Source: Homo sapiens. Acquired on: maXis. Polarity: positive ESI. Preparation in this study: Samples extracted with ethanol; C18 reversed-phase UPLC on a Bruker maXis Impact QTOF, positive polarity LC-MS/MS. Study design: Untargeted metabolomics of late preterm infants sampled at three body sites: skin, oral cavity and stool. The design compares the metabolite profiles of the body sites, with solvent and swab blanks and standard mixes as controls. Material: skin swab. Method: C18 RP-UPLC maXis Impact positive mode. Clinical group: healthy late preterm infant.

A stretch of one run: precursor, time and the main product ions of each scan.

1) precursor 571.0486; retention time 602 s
pic 249.0612 / 8
pic 569.0551 / 4
pic 571.0494 / 100

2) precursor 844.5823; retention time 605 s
pic 447.2900 / 3
pic 844.5823 / 100

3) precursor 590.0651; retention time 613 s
pic 155.0766 / 2
pic 174.0715 / 3
pic 175.0709 / 2
pic 203.0964 / 2
pic 232.1139 / 2
pic 247.0480 / 2
pic 249.0664 / 3
pic 262.1328 / 2
pic 307.0979 / 2
pic 590.0662 / 100

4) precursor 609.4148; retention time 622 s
pic 308.3029 / 3
pic 609.4111 / 100

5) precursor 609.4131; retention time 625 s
pic 174.0726 / 6
pic 175.0737 / 2
pic 203.0919 / 2
pic 233.1160 / 2
pic 249.0684 / 2
pic 261.1242 / 2
pic 307.1043 / 1
pic 313.1983 / 1
pic 447.2891 / 2
pic 467.3120 / 1
pic 505.3355 / 3
pic 525.3393 / 2
pic 609.4127 / 100

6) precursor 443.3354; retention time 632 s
pic 399.2270 / 5
pic 443.3342 / 100

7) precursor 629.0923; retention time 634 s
pic 268.8710 / 3
pic 389.2542 / 4
pic 627.4160 / 3
pic 629.0953 / 100

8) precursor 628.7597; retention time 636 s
pic 155.0792 / 2
pic 157.1062 / 2
pic 183.0750 / 2
pic 203.0897 / 2
pic 232.1149 / 2
pic 286.8850 / 3
pic 380.2528 / 2
pic 447.2915 / 3
pic 513.2643 / 2
pic 525.3515 / 2
pic 621.4205 / 3
pic 626.0380 / 2
pic 628.7585 / 100

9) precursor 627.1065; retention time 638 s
pic 174.0732 / 6
pic 203.0952 / 4
pic 477.9985 / 4
pic 479.9940 / 5
pic 542.0096 / 10
pic 560.0197 / 7
pic 623.0340 / 9
pic 624.0350 / 100
pic 624.3773 / 4
pic 625.0382 / 12

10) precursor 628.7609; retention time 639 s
pic 117.0926 / 1
pic 155.0782 / 2
pic 174.0717 / 3
pic 186.1227 / 1
pic 209.0347 / 1
pic 232.1102 / 1
pic 249.0601 / 1
pic 261.1370 / 1
pic 286.8868 / 1
pic 380.2444 / 2
pic 409.2675 / 2
pic 423.1920 / 1
pic 438.2888 / 3
pic 447.2906 / 2
pic 496.3334 / 2
pic 505.3378 / 2
pic 563.3812 / 2
pic 628.7598 / 100

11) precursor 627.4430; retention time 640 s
pic 155.0786 / 5
pic 174.0732 / 5
pic 175.1362 / 4
pic 203.0941 / 5
pic 232.1122 / 3
pic 233.1122 / 4
pic 365.1462 / 4
pic 447.2917 / 7
pic 467.3105 / 3
pic 505.3355 / 4
pic 542.0099 / 6
pic 560.0231 / 5
pic 563.3763 / 5
pic 621.4270 / 4
pic 623.0320 / 5
pic 624.0362 / 100
pic 625.0336 / 20
pic 625.3884 / 4

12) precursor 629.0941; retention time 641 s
pic 115.0734 / 1
pic 117.0906 / 2
pic 157.1212 / 1
pic 174.0704 / 3
pic 175.0735 / 1
pic 203.0931 / 1
pic 232.1136 / 2
pic 389.2485 / 2
pic 438.2921 / 1
pic 447.2933 / 2
pic 467.3094 / 1
pic 496.3277 / 1
pic 525.3551 / 1
pic 563.3761 / 1
pic 597.3123 / 1
pic 621.4258 / 2
pic 626.0381 / 1
pic 629.0933 / 100

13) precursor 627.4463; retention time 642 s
pic 155.0783 / 5
pic 174.0732 / 4
pic 203.0922 / 6
pic 232.1133 / 4
pic 261.1318 / 4
pic 262.1274 / 3
pic 438.7920 / 4
pic 479.9931 / 4
pic 505.3397 / 3
pic 542.0162 / 9
pic 560.0182 / 6
pic 621.4100 / 5
pic 623.0350 / 4
pic 624.0345 / 100
pic 625.0333 / 15

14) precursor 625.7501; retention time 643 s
pic 393.9719 / 4
pic 413.9741 / 3
pic 455.9881 / 4
pic 475.9940 / 5
pic 477.9892 / 7
pic 540.0049 / 16
pic 541.0099 / 9
pic 558.0177 / 5
pic 622.0290 / 94
pic 623.0324 / 100
pic 624.0341 / 17

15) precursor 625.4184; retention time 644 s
pic 477.9890 / 4
pic 540.0063 / 11
pic 558.0155 / 4
pic 622.0292 / 100
pic 623.0320 / 24

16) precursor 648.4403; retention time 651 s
pic 157.1055 / 1
pic 203.0963 / 1
pic 313.1959 / 2
pic 337.1054 / 16
pic 338.1071 / 3
pic 365.1369 / 1
pic 389.2571 / 2
pic 409.2640 / 1
pic 438.2885 / 2
pic 438.7988 / 1
pic 447.2933 / 1
pic 467.3122 / 2
pic 496.3300 / 2
pic 505.3331 / 2
pic 563.3823 / 1
pic 621.4162 / 1
pic 648.4416 / 100

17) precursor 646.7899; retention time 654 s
pic 117.0919 / 28
pic 155.0793 / 25
pic 174.0721 / 29
pic 203.0929 / 22
pic 232.1157 / 39
pic 261.1371 / 25
pic 337.1042 / 100
pic 351.7253 / 19
pic 371.2379 / 28
pic 389.2499 / 19
pic 409.2691 / 27
pic 438.2895 / 18
pic 447.2887 / 45
pic 467.3090 / 29
pic 505.3225 / 22
pic 525.3515 / 26
pic 563.3721 / 19
pic 621.4211 / 41

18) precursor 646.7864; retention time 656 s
pic 155.0806 / 28
pic 203.0932 / 34
pic 232.1159 / 23
pic 261.1348 / 36
pic 313.1990 / 25
pic 337.1032 / 100
pic 351.2263 / 24
pic 380.2502 / 26
pic 389.2472 / 33
pic 409.2702 / 37
pic 409.7759 / 24
pic 438.2803 / 24
pic 447.2960 / 24
pic 467.3083 / 47
pic 496.8250 / 31
pic 505.3415 / 28
pic 563.3776 / 25
pic 621.4200 / 25

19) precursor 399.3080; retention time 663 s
pic 115.9638 / 11
pic 133.9727 / 5
pic 396.4252 / 8
pic 399.3086 / 100

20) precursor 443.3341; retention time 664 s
pic 399.2386 / 6
pic 441.3213 / 5
pic 443.3350 / 100

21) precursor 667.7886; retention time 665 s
pic 262.1332 / 2
pic 371.2424 / 2
pic 380.2502 / 4
pic 409.2664 / 4
pic 438.2879 / 2
pic 438.7913 / 2
pic 447.2919 / 5
pic 467.3144 / 2
pic 505.3301 / 2
pic 561.3742 / 2
pic 563.3758 / 4
pic 621.4086 / 2
pic 622.4250 / 2
pic 667.7867 / 100

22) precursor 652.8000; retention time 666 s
pic 108.0866 / 11
pic 115.0771 / 5
pic 117.0917 / 5
pic 137.1068 / 7
pic 175.1313 / 11
pic 195.1481 / 6
pic 291.2175 / 5
pic 337.1071 / 100
pic 338.1059 / 15
pic 505.3321 / 8
pic 563.3829 / 7
pic 621.4126 / 4
pic 649.4449 / 10

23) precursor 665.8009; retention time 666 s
pic 186.1244 / 66
pic 233.1147 / 42
pic 350.2155 / 48
pic 351.2263 / 53
pic 380.2516 / 100
pic 409.2616 / 63
pic 438.2945 / 53
pic 447.2888 / 84
pic 467.3013 / 66
pic 496.3231 / 57
pic 505.3404 / 88
pic 621.4098 / 67
pic 663.4618 / 67

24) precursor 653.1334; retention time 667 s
pic 87.0457 / 4
pic 99.0770 / 9
pic 108.0838 / 10
pic 115.0773 / 5
pic 117.0922 / 14
pic 137.1060 / 4
pic 157.1222 / 7
pic 166.1315 / 4
pic 175.1338 / 12
pic 313.2010 / 4
pic 337.1071 / 100
pic 338.1070 / 17
pic 389.2515 / 5
pic 447.2943 / 8
pic 505.3310 / 6
pic 621.4164 / 5

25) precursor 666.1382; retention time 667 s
pic 117.0907 / 40
pic 186.1242 / 40
pic 261.1390 / 42
pic 313.1980 / 45
pic 380.2404 / 38
pic 389.2458 / 100
pic 409.2679 / 68
pic 438.2843 / 38
pic 438.7935 / 53
pic 447.2834 / 38
pic 467.3054 / 48
pic 505.3271 / 48
pic 525.3487 / 84
pic 525.8622 / 38
pic 554.3741 / 44
pic 563.3954 / 44
pic 621.4243 / 54
pic 663.4572 / 39

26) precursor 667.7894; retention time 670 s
pic 115.0761 / 1
pic 117.0930 / 3
pic 174.0721 / 1
pic 175.1348 / 1
pic 186.1221 / 1
pic 232.1132 / 2
pic 351.2267 / 1
pic 380.2470 / 3
pic 389.2558 / 2
pic 409.2676 / 2
pic 438.2893 / 2
pic 447.2952 / 3
pic 467.3132 / 2
pic 496.3329 / 2
pic 505.3356 / 2
pic 563.3719 / 2
pic 621.4102 / 2
pic 667.7876 / 100

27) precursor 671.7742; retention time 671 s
pic 286.8860 / 8
pic 447.2932 / 5
pic 667.7886 / 17
pic 668.1235 / 100
pic 668.4549 / 63
pic 668.7902 / 44
pic 669.1284 / 14
pic 669.4269 / 4
pic 669.4653 / 5

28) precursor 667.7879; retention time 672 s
pic 117.0916 / 1
pic 203.0954 / 1
pic 380.2459 / 4
pic 389.2533 / 3
pic 409.2680 / 2
pic 409.7663 / 2
pic 438.2817 / 2
pic 438.7963 / 1
pic 447.2984 / 2
pic 467.3079 / 2
pic 496.3337 / 2
pic 505.3350 / 2
pic 525.3569 / 1
pic 554.3696 / 1
pic 563.3733 / 1
pic 621.4204 / 3
pic 622.4187 / 1
pic 667.7897 / 100

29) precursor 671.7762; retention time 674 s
pic 209.0276 / 3
pic 268.8739 / 5
pic 286.8839 / 7
pic 288.8798 / 3
pic 506.3333 / 3
pic 621.4196 / 3
pic 655.3570 / 3
pic 667.7889 / 12
pic 668.1214 / 100
pic 668.4570 / 96
pic 668.7891 / 33
pic 669.1204 / 15
pic 669.4597 / 5

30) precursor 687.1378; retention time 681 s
pic 117.0963 / 3
pic 337.1018 / 2
pic 438.2940 / 2
pic 445.2821 / 2
pic 447.2939 / 3
pic 467.3270 / 2
pic 468.3129 / 2
pic 563.3768 / 2
pic 679.4538 / 3
pic 685.4385 / 3
pic 687.1354 / 100

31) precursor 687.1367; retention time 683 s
pic 175.1362 / 2
pic 186.1264 / 3
pic 262.1308 / 2
pic 337.1093 / 2
pic 351.7273 / 2
pic 380.2439 / 2
pic 409.2686 / 3
pic 438.2780 / 2
pic 447.2967 / 2
pic 467.3057 / 3
pic 496.3278 / 2
pic 496.8263 / 2
pic 505.3374 / 3
pic 525.8459 / 2
pic 563.3751 / 2
pic 621.4231 / 4
pic 679.4634 / 2
pic 687.1346 / 100

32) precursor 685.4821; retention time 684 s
pic 115.0769 / 41
pic 117.0904 / 70
pic 175.1318 / 53
pic 351.2263 / 44
pic 380.2414 / 44
pic 389.2451 / 54
pic 409.2722 / 100
pic 438.2854 / 83
pic 438.7872 / 56
pic 447.2921 / 98
pic 448.3041 / 40
pic 467.3101 / 69
pic 496.8388 / 56
pic 505.3348 / 59
pic 525.3578 / 68
pic 563.3767 / 74
pic 621.4068 / 47
pic 679.4566 / 76

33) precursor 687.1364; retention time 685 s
pic 157.1027 / 2
pic 351.2270 / 2
pic 371.2406 / 2
pic 389.2518 / 2
pic 409.2638 / 3
pic 438.2875 / 2
pic 438.7913 / 2
pic 447.2924 / 1
pic 467.3136 / 3
pic 496.8281 / 2
pic 505.3363 / 2
pic 525.3524 / 2
pic 525.8564 / 2
pic 563.3779 / 2
pic 583.3869 / 1
pic 621.4202 / 3
pic 679.4535 / 2
pic 687.1356 / 100

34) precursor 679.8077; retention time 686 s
pic 117.0915 / 12
pic 175.1334 / 11
pic 337.1042 / 56
pic 338.1068 / 10
pic 365.1363 / 100
pic 366.1406 / 30
pic 371.2397 / 10
pic 380.2472 / 17
pic 389.2556 / 14
pic 409.2666 / 19
pic 409.7704 / 15
pic 438.2884 / 28
pic 438.7936 / 21
pic 447.2964 / 14
pic 467.3081 / 20
pic 496.3314 / 15
pic 505.3318 / 14
pic 677.4113 / 11

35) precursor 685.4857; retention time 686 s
pic 186.1245 / 43
pic 203.0944 / 36
pic 313.1979 / 35
pic 337.1068 / 54
pic 371.2368 / 40
pic 380.2375 / 56
pic 409.2650 / 71
pic 409.7711 / 49
pic 438.2859 / 66
pic 447.2915 / 79
pic 467.3134 / 100
pic 496.3289 / 43
pic 496.8344 / 55
pic 505.3304 / 69
pic 563.3731 / 47
pic 621.4205 / 41
pic 679.4642 / 76
pic 680.4659 / 40

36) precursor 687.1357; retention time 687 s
pic 157.1079 / 2
pic 313.1978 / 1
pic 351.2253 / 1
pic 351.7274 / 1
pic 371.2415 / 2
pic 380.2452 / 2
pic 389.2490 / 2
pic 409.2699 / 2
pic 438.2876 / 3
pic 439.2854 / 1
pic 447.2965 / 3
pic 467.3073 / 2
pic 467.8149 / 2
pic 496.3304 / 4
pic 505.3371 / 2
pic 563.3799 / 2
pic 679.4562 / 2
pic 687.1361 / 100

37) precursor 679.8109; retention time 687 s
pic 117.0914 / 12
pic 186.1245 / 12
pic 337.1073 / 38
pic 365.1359 / 100
pic 366.1370 / 15
pic 380.2429 / 20
pic 389.2548 / 16
pic 409.2638 / 29
pic 438.2893 / 25
pic 438.7954 / 14
pic 447.2980 / 18
pic 467.3080 / 24
pic 467.8057 / 11
pic 496.3306 / 20
pic 505.3378 / 11
pic 525.3476 / 12
pic 554.3762 / 13
pic 583.3945 / 11

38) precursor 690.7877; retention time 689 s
pic 686.8069 / 10
pic 687.1371 / 87
pic 687.4704 / 100
pic 687.8068 / 56
pic 688.1382 / 24
pic 688.4730 / 7
pic 688.8074 / 3

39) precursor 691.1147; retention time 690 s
pic 687.1345 / 16
pic 687.4699 / 100
pic 687.8039 / 66
pic 688.1359 / 38
pic 688.4725 / 18
pic 688.8175 / 3

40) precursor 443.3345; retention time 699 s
pic 353.6741 / 5
pic 399.2419 / 5
pic 441.3272 / 6
pic 443.3369 / 100

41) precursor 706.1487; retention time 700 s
pic 117.0941 / 3
pic 186.1250 / 4
pic 365.1366 / 28
pic 366.1358 / 3
pic 409.2707 / 4
pic 438.2891 / 3
pic 447.2898 / 3
pic 467.3046 / 5
pic 495.3369 / 2
pic 496.3255 / 3
pic 496.8231 / 3
pic 506.3410 / 3
pic 525.3565 / 3
pic 554.3763 / 4
pic 563.3857 / 2
pic 621.4187 / 4
pic 679.4647 / 4
pic 706.1498 / 100

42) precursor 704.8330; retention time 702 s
pic 175.1336 / 14
pic 365.1358 / 100
pic 366.1382 / 21
pic 380.2431 / 17
pic 380.7504 / 10
pic 389.2528 / 13
pic 409.2646 / 27
pic 409.7603 / 11
pic 438.2895 / 13
pic 439.2945 / 12
pic 447.2987 / 21
pic 467.3159 / 17
pic 496.8354 / 11
pic 545.3553 / 10
pic 554.3785 / 20
pic 563.3777 / 19
pic 622.4296 / 13
pic 679.4547 / 13

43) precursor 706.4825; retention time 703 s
pic 175.1342 / 2
pic 365.1348 / 17
pic 366.1380 / 5
pic 380.2439 / 2
pic 389.2453 / 2
pic 409.2668 / 3
pic 409.7655 / 2
pic 438.2812 / 3
pic 447.2917 / 2
pic 467.3104 / 2
pic 467.8179 / 2
pic 496.3304 / 3
pic 497.3293 / 2
pic 505.3431 / 2
pic 563.3744 / 2
pic 621.4199 / 2
pic 679.4583 / 4
pic 706.4841 / 100

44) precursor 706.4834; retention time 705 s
pic 365.1372 / 10
pic 366.1363 / 2
pic 389.2552 / 1
pic 409.2707 / 3
pic 409.7635 / 2
pic 438.2941 / 2
pic 438.7871 / 1
pic 447.2938 / 3
pic 467.3021 / 3
pic 505.3330 / 2
pic 525.3553 / 2
pic 525.8542 / 1
pic 563.3757 / 1
pic 583.3961 / 1
pic 621.4166 / 2
pic 679.4604 / 2
pic 680.4516 / 1
pic 706.4822 / 100

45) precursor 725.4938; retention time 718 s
pic 438.2963 / 10
pic 725.4973 / 100

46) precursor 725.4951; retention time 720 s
pic 438.2890 / 9
pic 725.4960 / 100

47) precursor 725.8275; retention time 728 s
pic 409.2733 / 2
pic 438.2928 / 2
pic 438.7854 / 2
pic 447.2921 / 1
pic 496.3324 / 1
pic 725.8290 / 100

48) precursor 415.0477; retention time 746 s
pic 105.0341 / 29
pic 149.0597 / 100
pic 150.0626 / 6
pic 150.9839 / 12
pic 168.9921 / 4
pic 176.9999 / 4
pic 195.0092 / 9
pic 212.9834 / 13
pic 220.9901 / 4
pic 230.9946 / 4
pic 239.0011 / 20
pic 257.0115 / 3
pic 283.0250 / 20
